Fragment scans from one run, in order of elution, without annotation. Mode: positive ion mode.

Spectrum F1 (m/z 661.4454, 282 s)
[301.211, 100]
[302.217, 32]
[104.993, 32]
[383.212, 18]
[579.439, 14]
[295.148, 12]
[498.379, 9]
[643.454, 9]
[89.061, 7]
[443.226, 6]
[85.101, 6]
[549.400, 6]
[323.004, 5]
[169.086, 4]

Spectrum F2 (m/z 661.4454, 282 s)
[661.439, 100]
[301.207, 26]
[383.214, 23]
[579.428, 9]
[557.726, 8]
[84.087, 6]
[405.186, 5]
[529.469, 5]
[561.367, 4]

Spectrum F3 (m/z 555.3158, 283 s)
[555.308, 100]
[491.349, 34]
[129.054, 18]
[89.060, 17]
[430.085, 15]
[452.365, 15]
[497.271, 12]
[413.214, 12]
[137.131, 12]
[261.127, 9]
[341.217, 7]
[389.178, 6]
[141.088, 6]
[223.066, 5]

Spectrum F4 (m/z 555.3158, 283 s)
[555.309, 100]
[184.888, 19]
[229.145, 17]
[90.975, 17]
[155.073, 12]
[491.350, 12]
[185.078, 8]
[157.083, 7]
[166.054, 5]

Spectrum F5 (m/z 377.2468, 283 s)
[377.244, 100]
[82.075, 13]
[319.194, 5]
[294.949, 4]
[317.156, 4]
[104.078, 4]

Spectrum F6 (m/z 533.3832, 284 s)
[533.377, 100]
[195.095, 12]
[251.121, 10]
[443.220, 8]
[177.085, 8]
[111.043, 7]
[229.123, 7]
[120.969, 7]
[471.346, 5]

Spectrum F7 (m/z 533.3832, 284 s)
[533.378, 100]
[205.046, 19]
[165.090, 16]
[181.079, 15]
[453.371, 14]
[137.096, 13]
[401.173, 12]
[515.374, 12]
[451.196, 10]
[221.041, 9]
[475.149, 5]

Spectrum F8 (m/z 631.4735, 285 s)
[631.464, 100]
[327.227, 79]
[177.089, 6]
[328.232, 5]
[219.174, 3]
[195.098, 3]
[417.247, 2]
[426.250, 2]
[385.276, 2]
[489.124, 1]

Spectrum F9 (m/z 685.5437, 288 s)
[327.227, 100]
[328.230, 24]
[357.201, 5]
[355.078, 4]
[334.198, 3]
[175.110, 3]
[625.461, 2]
[327.143, 2]
[150.016, 1]
[381.312, 1]
[222.144, 1]
[587.471, 1]
[650.501, 1]

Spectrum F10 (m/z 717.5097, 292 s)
[413.266, 100]
[327.227, 71]
[301.132, 16]
[89.060, 12]
[237.110, 10]
[140.084, 9]
[123.116, 5]
[328.227, 2]
[255.997, 2]
[191.110, 2]

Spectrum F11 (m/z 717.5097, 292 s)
[413.267, 100]
[327.227, 71]
[328.228, 13]
[320.824, 9]
[496.398, 9]
[699.585, 7]
[701.418, 5]
[671.449, 5]
[569.307, 3]

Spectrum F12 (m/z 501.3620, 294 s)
[501.355, 100]
[148.012, 31]
[114.067, 13]
[399.324, 6]
[290.936, 5]
[415.319, 5]
[457.364, 4]
[327.289, 4]
[376.245, 3]
[467.367, 3]
[275.196, 3]

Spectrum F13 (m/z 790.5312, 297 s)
[617.477, 100]
[649.503, 91]
[758.490, 19]
[770.491, 11]
[186.136, 10]
[194.083, 9]
[547.324, 8]
[650.502, 7]
[278.179, 6]
[277.181, 6]
[185.078, 6]
[246.925, 6]
[618.487, 5]
[293.215, 5]

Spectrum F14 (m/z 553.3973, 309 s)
[553.391, 100]
[89.060, 31]
[180.181, 13]
[536.458, 8]
[361.243, 7]
[223.060, 6]
[341.307, 5]
[493.338, 4]
[420.313, 4]

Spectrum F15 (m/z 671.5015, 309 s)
[309.132, 100]
[474.471, 91]
[184.071, 86]
[91.056, 59]
[89.059, 56]
[185.095, 55]
[179.182, 46]
[75.046, 46]
[109.102, 44]
[335.218, 43]
[387.291, 41]
[139.113, 40]
[228.235, 39]
[307.231, 38]

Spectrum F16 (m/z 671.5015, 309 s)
[671.496, 100]
[636.472, 11]
[95.087, 5]
[485.283, 4]
[116.080, 4]

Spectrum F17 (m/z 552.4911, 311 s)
[535.455, 100]
[177.112, 61]
[209.081, 40]
[71.086, 39]
[283.174, 24]
[493.124, 23]
[535.345, 15]
[456.306, 14]
[133.083, 13]
[385.361, 13]
[517.499, 12]
[470.244, 12]
[536.460, 11]
[357.208, 11]

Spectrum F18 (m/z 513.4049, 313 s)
[513.408, 100]
[328.201, 37]
[226.103, 26]
[168.074, 25]
[161.025, 24]
[327.199, 23]
[245.111, 23]
[479.205, 20]
[202.922, 15]
[251.084, 13]
[222.148, 11]

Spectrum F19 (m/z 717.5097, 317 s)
[329.240, 100]
[635.501, 41]
[411.242, 39]
[148.117, 22]
[80.947, 19]
[237.112, 18]
[255.213, 18]
[503.296, 16]
[307.266, 14]
[528.414, 14]
[381.296, 13]
[690.350, 12]
[349.271, 11]
[271.119, 10]

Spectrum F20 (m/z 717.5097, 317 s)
[717.499, 100]
[411.244, 33]
[496.395, 16]
[329.244, 13]
[208.980, 8]
[630.479, 6]
[333.765, 5]
[497.723, 5]
[635.501, 4]
[699.548, 3]
[415.240, 2]

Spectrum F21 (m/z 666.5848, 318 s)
[329.243, 100]
[330.245, 14]
[360.323, 10]
[361.326, 3]
[552.508, 2]
[329.164, 1]
[275.201, 1]
[631.484, 1]
[649.518, 1]
[328.274, 1]

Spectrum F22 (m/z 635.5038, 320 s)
[635.496, 100]
[329.245, 41]
[339.284, 23]
[181.085, 21]
[83.048, 16]
[391.287, 15]
[555.432, 12]
[171.075, 11]
[337.268, 6]

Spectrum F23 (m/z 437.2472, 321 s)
[355.259, 100]
[100.112, 67]
[104.993, 54]
[356.262, 47]
[376.252, 14]

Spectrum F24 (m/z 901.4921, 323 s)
[624.507, 100]
[623.501, 34]
[901.480, 33]
[261.034, 12]
[625.506, 9]
[339.292, 8]
[340.293, 6]
[136.117, 6]
[286.989, 6]
[73.063, 5]
[447.271, 3]
[99.042, 3]
[285.218, 3]
[308.974, 3]

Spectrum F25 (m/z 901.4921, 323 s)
[624.507, 100]
[901.480, 42]
[623.500, 20]
[339.289, 11]
[625.510, 6]
[286.993, 6]
[91.054, 5]
[186.133, 4]
[269.224, 4]
[884.536, 4]
[587.307, 3]
[93.071, 2]
[641.513, 2]
[624.976, 2]

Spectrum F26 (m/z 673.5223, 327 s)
[338.275, 100]
[337.268, 71]
[358.048, 66]
[233.153, 65]
[313.273, 50]
[336.329, 46]
[265.166, 43]
[309.244, 41]
[543.383, 39]
[335.210, 37]
[599.366, 36]
[283.053, 33]
[281.048, 31]
[345.272, 31]

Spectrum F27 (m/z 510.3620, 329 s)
[251.074, 100]
[223.081, 26]
[195.047, 24]
[437.272, 20]
[209.058, 14]
[197.063, 13]
[76.046, 12]
[177.037, 12]
[205.065, 10]
[175.075, 10]
[177.087, 9]
[191.054, 9]
[438.279, 8]
[189.160, 8]

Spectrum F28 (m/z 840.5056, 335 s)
[840.498, 100]
[125.000, 13]
[781.426, 11]
[184.071, 9]
[577.172, 7]
[231.174, 7]
[86.096, 7]
[634.396, 5]
[721.289, 4]
[586.189, 4]

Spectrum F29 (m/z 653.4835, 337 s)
[354.226, 100]
[636.483, 34]
[337.276, 27]
[283.203, 24]
[317.211, 23]
[635.376, 13]
[415.037, 8]

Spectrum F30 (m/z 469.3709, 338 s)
[469.364, 100]
[385.344, 14]
[409.388, 7]
[263.056, 5]

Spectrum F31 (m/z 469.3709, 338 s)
[469.365, 100]
[333.142, 4]
[151.094, 3]
[452.371, 2]
[283.174, 1]

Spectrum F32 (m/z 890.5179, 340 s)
[890.511, 100]
[831.434, 54]
[832.432, 14]
[707.450, 14]
[851.543, 12]
[523.323, 10]
[605.449, 8]
[184.069, 7]
[815.466, 7]
[707.502, 7]
[691.474, 6]
[676.375, 6]
[309.287, 5]
[367.208, 5]

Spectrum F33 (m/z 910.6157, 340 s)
[184.074, 100]
[852.553, 95]
[853.555, 18]
[651.534, 15]
[650.530, 10]
[293.228, 4]
[135.114, 3]
[637.088, 3]
[71.048, 3]
[386.277, 3]
[475.309, 3]
[283.020, 3]
[475.995, 3]
[625.273, 2]

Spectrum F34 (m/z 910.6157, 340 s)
[852.555, 100]
[853.555, 15]
[651.538, 10]
[184.075, 10]
[404.979, 4]
[650.527, 2]
[261.032, 2]
[579.108, 2]
[429.084, 1]
[649.508, 1]
[637.088, 1]
[503.114, 1]
[648.501, 1]
[341.281, 1]

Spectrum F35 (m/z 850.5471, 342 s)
[850.536, 100]
[355.071, 90]
[371.102, 50]
[429.090, 37]
[791.461, 36]
[667.469, 33]
[281.052, 27]
[445.121, 25]
[223.063, 18]
[356.072, 16]
[341.018, 16]
[372.101, 13]
[86.097, 11]
[792.464, 10]

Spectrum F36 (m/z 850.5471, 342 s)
[850.536, 100]
[371.102, 32]
[355.071, 27]
[445.121, 15]
[429.090, 9]
[791.463, 7]
[297.083, 6]
[223.064, 6]
[356.072, 6]
[446.122, 5]
[503.108, 5]
[372.102, 5]
[281.052, 4]
[430.091, 3]

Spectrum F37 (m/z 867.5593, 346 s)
[184.073, 100]
[867.571, 56]
[185.077, 27]
[808.438, 15]
[685.479, 7]
[809.479, 7]
[549.465, 7]
[196.074, 6]
[780.445, 5]
[809.435, 5]
[168.962, 4]
[785.516, 4]
[342.314, 4]
[589.647, 2]

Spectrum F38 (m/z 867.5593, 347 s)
[867.570, 100]
[184.072, 40]
[185.075, 6]
[808.436, 4]
[807.435, 2]
[725.499, 2]
[104.103, 2]
[285.217, 1]

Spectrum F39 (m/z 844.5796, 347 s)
[184.074, 100]
[844.567, 23]
[60.080, 14]
[762.505, 11]
[637.517, 7]
[146.980, 7]
[758.479, 6]
[659.491, 6]
[758.516, 6]
[661.479, 5]
[549.490, 4]
[333.276, 3]
[785.475, 3]

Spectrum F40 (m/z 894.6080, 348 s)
[894.600, 100]
[184.073, 54]
[371.104, 2]

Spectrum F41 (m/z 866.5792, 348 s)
[866.568, 100]
[184.073, 33]
[807.435, 2]
[854.570, 1]
[461.213, 1]

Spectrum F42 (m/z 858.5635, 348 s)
[207.998, 100]
[184.073, 73]
[673.518, 22]
[86.095, 8]
[674.513, 7]
[120.966, 6]
[651.538, 6]
[283.019, 5]
[124.998, 5]
[771.487, 5]
[548.293, 4]
[186.079, 4]
[652.534, 4]
[185.076, 3]

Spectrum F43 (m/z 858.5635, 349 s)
[184.072, 100]
[207.999, 87]
[673.514, 49]
[283.021, 14]
[771.488, 13]
[86.096, 11]
[676.407, 11]
[772.500, 10]
[186.076, 9]
[748.479, 7]
[81.068, 7]
[651.533, 7]
[827.521, 3]

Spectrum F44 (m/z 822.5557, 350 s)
[184.072, 100]
[637.518, 57]
[246.007, 15]
[822.563, 14]
[398.270, 5]
[494.288, 5]
[486.292, 5]
[638.512, 4]
[201.118, 4]
[524.744, 2]
[658.412, 2]
[639.580, 2]

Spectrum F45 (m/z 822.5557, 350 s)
[637.515, 100]
[184.072, 35]
[552.780, 20]
[638.523, 16]
[185.080, 15]
[804.553, 10]

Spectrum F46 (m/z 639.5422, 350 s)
[639.533, 100]
[131.086, 14]
[341.307, 10]
[605.415, 9]
[340.250, 9]
[85.063, 7]
[342.311, 5]
[621.487, 3]

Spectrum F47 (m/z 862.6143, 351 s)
[804.555, 100]
[677.551, 26]
[826.542, 11]
[184.075, 9]
[678.557, 6]
[603.532, 6]
[805.559, 5]
[551.001, 3]
[539.167, 3]
[425.342, 2]
[643.470, 2]
[86.097, 2]
[150.105, 2]
[398.276, 2]

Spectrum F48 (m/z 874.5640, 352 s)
[184.074, 100]
[86.095, 69]
[816.548, 33]
[441.312, 30]
[815.466, 14]
[185.076, 13]

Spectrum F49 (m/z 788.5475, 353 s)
[788.552, 100]
[184.073, 59]
[647.501, 22]
[603.538, 14]
[353.265, 8]
[730.539, 7]
[635.429, 6]
[253.193, 5]
[605.456, 4]
[776.515, 3]
[616.381, 3]
[604.538, 3]
[515.327, 2]
[730.435, 2]

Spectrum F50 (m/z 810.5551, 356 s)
[810.559, 100]
[184.074, 75]
[625.518, 74]
[207.999, 39]
[60.082, 36]
[185.071, 22]
[607.500, 19]
[199.152, 18]
[751.466, 18]
[311.230, 16]
[669.480, 16]
[255.228, 16]
[627.533, 15]
[341.307, 9]

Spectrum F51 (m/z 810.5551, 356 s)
[184.073, 100]
[625.518, 86]
[627.471, 18]
[752.573, 12]
[767.465, 10]
[668.524, 9]
[786.562, 7]
[792.541, 6]
[626.523, 5]
[783.336, 4]

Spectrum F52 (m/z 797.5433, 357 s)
[184.072, 100]
[739.465, 58]
[195.000, 54]
[603.524, 27]
[625.514, 17]
[81.070, 17]
[192.111, 14]
[115.053, 10]
[386.249, 8]
[185.081, 8]

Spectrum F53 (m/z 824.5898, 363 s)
[184.074, 100]
[824.594, 87]
[733.202, 4]
[816.546, 4]

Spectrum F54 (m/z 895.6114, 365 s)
[184.070, 100]
[837.507, 90]
[863.510, 70]
[362.030, 30]
[713.502, 28]

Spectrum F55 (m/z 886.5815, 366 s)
[886.594, 100]
[184.074, 31]
[804.542, 22]
[146.982, 9]
[627.536, 7]
[361.272, 7]
[339.283, 5]
[626.509, 4]
[445.316, 3]

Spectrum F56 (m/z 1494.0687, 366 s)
[756.554, 100]
[184.072, 29]
[757.554, 19]
[731.553, 4]

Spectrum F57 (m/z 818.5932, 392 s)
[184.072, 100]
[677.552, 84]
[760.584, 36]
[678.555, 14]
[818.605, 7]
[336.323, 4]
[185.076, 4]
[137.132, 3]
[675.523, 3]
[508.336, 3]
[124.999, 3]
[185.132, 3]
[761.579, 2]
[367.317, 1]

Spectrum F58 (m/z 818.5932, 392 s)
[677.550, 100]
[760.584, 91]
[818.588, 79]
[184.073, 39]
[678.552, 34]
[761.590, 18]
[743.152, 7]
[145.097, 6]
[678.945, 3]
[185.072, 3]
[355.279, 3]
[258.158, 2]
[559.436, 2]
[679.029, 1]

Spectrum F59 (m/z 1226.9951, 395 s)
[546.524, 100]
[564.535, 34]
[264.268, 13]
[528.511, 11]
[547.528, 4]
[247.245, 3]
[931.379, 3]
[834.595, 3]
[565.550, 2]

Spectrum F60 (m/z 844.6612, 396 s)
[786.600, 100]
[184.073, 35]
[787.614, 18]
[124.997, 11]
[85.103, 7]
[273.239, 6]
[786.544, 6]

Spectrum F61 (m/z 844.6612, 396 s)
[786.601, 100]
[787.608, 17]
[182.188, 10]
[467.394, 8]
[769.594, 5]
[661.524, 4]
[827.641, 4]

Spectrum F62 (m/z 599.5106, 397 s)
[599.503, 100]
[95.084, 22]
[333.239, 14]
[161.134, 13]
[120.088, 11]
[317.249, 10]
[321.273, 10]
[97.100, 10]
[339.293, 7]
[340.364, 5]
[543.471, 4]

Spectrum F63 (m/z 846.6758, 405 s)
[184.074, 100]
[788.616, 85]
[705.580, 24]
[789.619, 23]
[185.076, 11]
[125.001, 10]
[175.150, 4]
[706.583, 4]
[811.650, 4]
[86.096, 3]
[699.527, 3]
[395.353, 2]
[727.097, 1]

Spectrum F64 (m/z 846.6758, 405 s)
[788.617, 100]
[789.621, 19]
[184.072, 11]
[705.583, 6]
[664.532, 5]
[706.574, 2]
[247.155, 2]
[508.282, 2]
[403.231, 2]
[789.139, 2]
[807.633, 1]

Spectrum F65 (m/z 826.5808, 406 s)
[826.572, 100]
[184.071, 10]
[643.499, 7]
[767.497, 7]
[162.955, 7]
[146.979, 6]
[539.409, 3]
[665.632, 3]
[664.626, 3]
[811.580, 3]
[768.505, 2]
[809.614, 2]

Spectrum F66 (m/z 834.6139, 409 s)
[834.617, 100]
[184.072, 55]
[185.078, 5]
[505.393, 4]
[86.094, 4]
[775.526, 4]
[775.583, 3]
[810.600, 3]
[373.159, 2]
[177.110, 2]
[146.982, 2]
[708.715, 1]
[512.303, 1]

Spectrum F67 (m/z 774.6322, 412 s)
[184.073, 100]
[633.573, 9]
[185.077, 8]
[612.594, 4]
[756.643, 3]
[613.583, 2]
[610.539, 1]
[632.567, 1]
[594.575, 1]

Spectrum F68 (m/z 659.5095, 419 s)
[659.504, 100]
[64.977, 24]
[313.275, 15]
[89.058, 12]
[140.067, 8]
[90.091, 6]
[642.556, 4]
[359.255, 3]
[145.100, 3]
[314.277, 2]
[641.613, 2]
[112.124, 2]

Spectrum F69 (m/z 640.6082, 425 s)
[605.550, 100]
[640.615, 81]
[313.274, 43]
[367.320, 42]
[341.303, 38]
[340.295, 29]
[606.553, 23]
[339.289, 23]
[275.236, 16]
[622.613, 14]
[342.310, 14]
[274.253, 12]
[395.354, 11]
[368.321, 10]

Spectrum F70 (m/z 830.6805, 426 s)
[184.073, 100]
[668.656, 19]
[650.644, 12]
[185.077, 9]
[86.098, 8]
[575.500, 5]
[812.690, 4]
[186.076, 3]
[449.369, 2]
[813.689, 2]
[547.464, 2]
[632.617, 2]
[109.100, 2]
[104.108, 2]

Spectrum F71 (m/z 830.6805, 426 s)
[184.074, 100]
[668.654, 54]
[812.689, 13]
[86.097, 9]
[185.077, 9]
[669.654, 9]
[186.078, 7]
[549.489, 6]
[95.084, 6]
[104.105, 5]
[795.639, 5]
[650.638, 5]
[533.418, 5]
[687.512, 5]

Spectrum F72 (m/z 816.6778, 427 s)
[184.073, 100]
[185.077, 18]
[654.640, 13]
[86.096, 7]
[798.677, 6]
[636.634, 5]
[104.078, 4]
[186.076, 4]
[552.396, 2]
[328.289, 2]
[561.411, 2]
[780.554, 2]
[339.287, 2]
[256.303, 2]

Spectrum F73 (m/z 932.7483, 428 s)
[597.487, 100]
[915.702, 65]
[121.100, 58]
[571.471, 36]
[659.508, 36]
[623.500, 36]
[587.468, 36]
[897.693, 33]
[879.727, 30]
[916.703, 30]
[633.441, 29]
[209.130, 28]
[612.479, 28]
[135.114, 27]

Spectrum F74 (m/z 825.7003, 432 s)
[825.691, 100]
[526.408, 47]
[184.074, 25]
[645.634, 8]
[97.101, 6]
[606.543, 6]
[278.277, 4]
[527.409, 4]
[684.601, 4]
[95.048, 4]
[279.285, 4]
[165.093, 4]
[125.000, 4]
[267.292, 3]

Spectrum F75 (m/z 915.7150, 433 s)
[915.705, 100]
[880.748, 14]
[599.507, 2]
[724.624, 2]
[602.523, 2]
[121.100, 2]
[634.452, 2]
[343.299, 1]
[611.455, 1]
[862.732, 1]
[879.741, 1]
[598.495, 1]
[305.211, 1]
[407.311, 1]

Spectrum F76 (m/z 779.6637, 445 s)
[165.091, 100]
[429.372, 15]
[109.100, 6]
[251.270, 4]
[430.374, 4]
[205.120, 3]
[303.229, 3]
[95.087, 3]
[166.094, 3]
[179.109, 2]
[722.576, 2]
[721.575, 2]
[693.663, 2]
[552.502, 2]

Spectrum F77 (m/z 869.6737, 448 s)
[869.661, 100]
[184.074, 32]
[95.084, 7]
[552.502, 5]
[851.737, 5]
[613.475, 5]
[86.094, 5]
[573.472, 5]
[569.448, 4]
[598.492, 4]
[597.486, 4]
[571.458, 4]
[265.250, 4]
[159.116, 3]

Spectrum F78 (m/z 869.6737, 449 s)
[869.661, 100]
[184.072, 5]
[613.483, 3]
[596.465, 2]
[852.720, 2]
[595.473, 2]
[478.290, 2]
[507.452, 2]
[353.265, 1]
[568.441, 1]
[573.482, 1]
[262.225, 1]
[687.439, 1]
[597.485, 1]

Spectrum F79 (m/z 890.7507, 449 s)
[577.518, 100]
[571.471, 84]
[591.498, 76]
[617.515, 72]
[873.751, 46]
[545.457, 36]
[873.696, 31]
[595.472, 24]
[593.455, 21]
[569.458, 20]
[575.504, 20]
[597.487, 19]
[593.515, 19]
[592.499, 13]

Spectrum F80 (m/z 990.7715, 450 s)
[371.103, 100]
[990.758, 52]
[355.071, 42]
[297.082, 21]
[429.090, 20]
[445.115, 19]
[373.101, 19]
[372.101, 17]
[281.051, 16]
[356.070, 14]
[221.083, 13]
[267.208, 11]
[223.062, 10]
[295.102, 9]

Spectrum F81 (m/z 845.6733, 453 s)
[845.662, 100]
[184.071, 21]
[810.700, 3]
[598.492, 3]
[591.436, 3]
[547.465, 3]
[236.209, 2]
[575.466, 2]
[442.314, 2]
[186.080, 2]
[549.481, 2]
[564.546, 1]
[567.430, 1]
[546.477, 1]

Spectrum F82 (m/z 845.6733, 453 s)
[845.662, 100]
[184.074, 9]
[101.062, 4]
[599.494, 3]
[269.218, 3]
[575.503, 3]
[598.485, 2]
[624.499, 2]
[601.512, 1]
[828.712, 1]
[601.044, 1]
[228.235, 1]
[624.683, 1]
[551.505, 1]

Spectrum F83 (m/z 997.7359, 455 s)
[997.726, 100]
[149.132, 14]
[97.099, 12]
[325.215, 11]
[700.532, 11]
[445.122, 10]
[228.182, 10]
[599.509, 9]
[121.103, 7]
[962.821, 3]
[980.757, 3]
[980.817, 2]

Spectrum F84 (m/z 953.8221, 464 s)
[953.812, 100]
[496.395, 33]
[384.312, 28]
[203.183, 28]
[100.113, 27]
[75.055, 24]
[936.769, 20]
[512.392, 16]
[468.392, 11]
[672.555, 10]
[230.134, 10]
[308.205, 9]
[766.688, 5]
[523.423, 5]

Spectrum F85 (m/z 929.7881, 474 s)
[558.776, 100]
[278.258, 97]
[630.545, 93]
[607.561, 48]
[632.570, 48]
[603.773, 45]
[602.510, 45]
[856.740, 44]
[232.176, 35]
[631.556, 33]
[72.042, 33]
[584.539, 26]
[818.425, 20]

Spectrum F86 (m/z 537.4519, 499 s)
[281.176, 100]
[298.346, 42]
[73.064, 35]
[209.118, 30]
[255.150, 28]
[274.244, 22]
[173.094, 12]
[381.207, 12]
[137.131, 11]
[341.172, 10]
[172.118, 10]
[265.188, 9]
[481.200, 8]
[521.842, 8]

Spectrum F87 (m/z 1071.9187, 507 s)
[263.234, 100]
[109.102, 68]
[815.668, 61]
[293.264, 54]
[269.223, 28]

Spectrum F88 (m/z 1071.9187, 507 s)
[1071.905, 100]
[939.467, 18]
[715.651, 14]
[688.608, 9]
[269.224, 9]
[81.069, 9]
[547.463, 5]

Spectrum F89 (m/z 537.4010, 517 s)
[281.174, 100]
[537.394, 53]
[173.095, 22]
[209.116, 15]
[191.106, 12]
[144.094, 11]
[521.319, 10]
[341.179, 8]
[333.309, 8]
[158.071, 8]
[211.148, 7]
[73.083, 5]
[359.268, 5]
[249.151, 5]

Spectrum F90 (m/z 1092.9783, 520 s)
[1092.968, 100]
[347.276, 65]
[681.561, 32]
[1075.936, 30]
[145.099, 25]
[119.085, 23]
[177.163, 22]
[629.540, 22]
[123.116, 19]
[1076.929, 18]
[175.149, 15]
[269.228, 13]
[657.559, 12]
[457.383, 9]

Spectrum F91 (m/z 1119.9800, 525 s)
[165.091, 100]
[1119.964, 43]
[429.372, 17]
[179.104, 9]
[153.159, 9]
[744.916, 5]
[691.606, 5]
[135.081, 5]
[97.101, 4]
[429.665, 3]
[430.371, 3]
[689.579, 2]
[166.093, 2]
[694.869, 2]

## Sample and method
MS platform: 6560 Q-TOF LC/MS
Study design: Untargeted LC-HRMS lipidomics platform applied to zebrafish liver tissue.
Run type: pooled QC
Dataset: Lipidomics of zebrafish liver tissues
Accession: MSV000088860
